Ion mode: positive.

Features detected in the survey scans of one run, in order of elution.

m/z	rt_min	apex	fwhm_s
466.193	9.06	3.9e1	6
144.982	9.07	1.0e1	4
154.988	9.08	1.9e1	3
475.218	9.09	2.3e1	3
130.016	9.09	1.9e1	12
487.092	9.09	1.5e1	4
241.876	9.09	1.4e1	4
791.327	9.10	1.7e1	3
113.019	9.10	9.8e0	5
115.971	9.11	1.8e1	12
102.019	9.11	1.7e1	15
121.070	9.12	6.3e1	11
169.978	9.12	1.6e1	4
425.122	9.12	3.5e1	5
281.087	9.12	2.6e1	5
488.225	9.12	2.1e1	5
411.151	9.12	1.4e1	5
111.524	9.12	1.3e1	3
796.282	9.13	2.3e1	4
143.043	9.13	1.2e1	10
267.119	9.14	5.4e1	10
111.987	9.15	2.4e1	16
369.148	9.15	2.2e1	4
281.094	9.16	3.0e1	14
143.968	9.17	1.1e1	6
111.524	9.17	1.8e1	2
288.282	9.18	1.8e1	6
433.219	9.19	6.4e1	9
425.114	9.19	5.0e1	5
488.239	9.19	2.3e1	5
100.516	9.19	1.9e1	11
795.275	9.20	6.0e1	14
121.069	9.20	5.3e1	6
790.314	9.21	3.6e1	6
489.084	9.21	1.9e1	7
112.520	9.23	1.1e1	2
241.884	9.23	1.9e1	3
319.220	9.23	1.3e1	6
112.021	9.25	5.5e1	38
112.964	9.26	1.3e1	4
186.954	9.27	3.9e1	3
139.990	9.27	2.4e1	13
169.974	9.27	1.5e1	4
113.021	9.27	1.2e1	10
154.989	9.28	1.7e1	8
319.213	9.29	1.9e1	13
159.969	9.29	1.3e1	6
141.000	9.29	1.2e1	3
111.988	9.31	2.8e1	6
184.985	9.31	1.4e1	3
182.984	9.31	1.3e1	3
115.968	9.32	1.9e1	4
258.882	9.32	1.2e1	4
130.010	9.33	2.0e1	5
301.202	9.34	2.0e1	5
141.960	9.36	3.8e1	7
184.980	9.38	1.8e1	5
143.962	9.38	1.5e1	13
100.514	9.39	2.5e1	24
130.013	9.42	1.8e1	10
153.981	9.43	1.3e1	3
141.964	9.46	3.9e1	4
112.520	9.46	1.0e1	5
115.969	9.48	2.2e1	9
141.961	9.50	5.2e1	4
158.004	9.52	4.1e1	24
141.001	9.53	1.1e1	5
154.989	9.56	2.8e1	3
102.012	9.56	1.2e1	4
186.958	9.56	4.6e1	16
156.969	9.57	1.1e1	5
165.987	9.57	1.0e1	5
169.976	9.59	1.6e1	16
115.974	9.62	1.7e1	6
1179.271	9.63	1.8e1	3
113.018	9.63	1.1e1	4
101.073	9.64	1.3e1	3
158.002	9.65	3.1e1	10
953.428	9.66	1.8e1	4
1180.039	9.66	1.4e1	4
171.988	9.67	1.2e1	6
241.882	9.68	1.5e1	7
957.207	9.69	1.1e1	4
112.523	9.70	1.2e1	7
943.830	9.71	2.0e1	6
115.970	9.71	1.9e1	4
158.006	9.72	3.1e1	6
139.989	9.72	2.9e1	3
111.989	9.72	2.0e1	14
112.519	9.72	1.0e1	4
1191.525	9.74	2.0e1	5
944.217	9.74	1.5e1	6
1180.017	9.74	1.5e1	5
953.807	9.74	1.2e1	4
154.994	9.77	1.9e1	6
943.620	9.77	1.6e1	7
1179.286	9.78	3.5e1	3
115.968	9.78	2.2e1	7
944.435	9.78	1.6e1	6
1183.025	9.78	1.2e1	4
